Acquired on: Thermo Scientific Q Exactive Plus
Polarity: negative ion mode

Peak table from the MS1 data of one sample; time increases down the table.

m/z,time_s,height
210.008,50,6.7e5
456.136,50,5.8e5
310.114,50,5.7e5
257.034,50,4.9e5
503.161,50,4.6e5
385.101,50,4.4e5
398.130,50,4.4e5
318.094,50,4.0e5
252.073,50,3.6e5
421.066,50,2.9e5
384.115,50,2.5e5
253.093,50,2.3e5
285.083,50,1.8e5
414.125,50,1.7e5
399.115,50,9.5e5
211.028,50,8.7e5
171.041,50,8.3e5
354.105,50,8.3e5
222.044,50,7.5e5
382.136,50,7.2e5
280.050,50,6.2e5
531.156,50,6.0e5
281.088,50,6.0e5
519.157,50,5.6e5
325.078,50,5.2e5
305.136,50,5.1e5
144.067,50,4.9e5
262.057,50,4.9e5
304.115,50,4.9e5
249.062,50,4.3e5
332.110,50,4.2e5
311.099,50,4.2e5
215.067,50,3.3e5
167.002,50,3.3e5
300.040,50,3.3e5
255.073,50,3.2e5
292.067,50,3.2e5
329.109,50,3.1e5
248.078,50,3.1e5
262.093,50,3.0e5
